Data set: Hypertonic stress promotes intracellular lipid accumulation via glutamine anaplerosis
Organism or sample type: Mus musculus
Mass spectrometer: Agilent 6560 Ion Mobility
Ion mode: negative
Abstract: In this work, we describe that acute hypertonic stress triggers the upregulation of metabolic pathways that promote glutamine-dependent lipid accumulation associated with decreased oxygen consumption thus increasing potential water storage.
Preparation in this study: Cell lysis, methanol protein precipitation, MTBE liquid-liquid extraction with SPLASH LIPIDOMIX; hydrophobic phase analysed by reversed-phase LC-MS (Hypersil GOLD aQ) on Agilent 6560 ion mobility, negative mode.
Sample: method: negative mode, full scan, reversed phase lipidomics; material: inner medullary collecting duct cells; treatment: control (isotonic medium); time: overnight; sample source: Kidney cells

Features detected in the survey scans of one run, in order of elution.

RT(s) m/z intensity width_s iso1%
656 329.0052 1.1e4 103 -
656 441.0112 1.0e4 90 -
656 539.0245 1.0e4 299 -
656 647.0326 1.0e4 271 -
657 319.0025 1.7e4 288 -
657 276.9954 1.4e4 64 -
657 230.9872 1.3e4 34 -
657 192.9908 1.2e4 227 -
657 595.0268 1.1e4 319 -
657 463.0167 1.1e4 23 -
657 375.0053 1.1e4 74 -
657 1173.7581 1.6e4 6 79
657 247.0003 1.2e4 290 -
657 397.0130 1.2e4 274 -
657 282.9995 1.1e4 16 -
657 327.0026 1.0e4 18 -
657 503.0192 9.9e3 178 -
657 782.5325 9.3e3 15 61
657 679.5315 8.9e3 7 -
658 650.4030 1.4e4 8 -
658 680.4141 1.3e4 7 -
658 483.0171 1.3e4 283 -
658 359.0030 1.3e4 348 -
658 547.0236 1.2e4 323 -
658 337.0078 1.2e4 17 -
658 435.0130 1.2e4 71 -
658 377.0091 1.2e4 99 -
658 439.0131 1.0e4 220 -
658 653.0349 9.8e3 332 -
658 635.0337 9.4e3 29 -
658 717.0407 9.0e3 52 -
658 795.0444 8.4e3 66 -
658 881.0533 8.1e3 260 -
659 351.0072 1.7e4 263 -
659 204.9906 1.5e4 349 -
659 339.0069 1.5e4 321 -
659 413.0122 1.2e4 105 -
659 447.0180 1.2e4 236 -
659 581.0251 1.1e4 322 -
659 299.0016 1.1e4 158 -
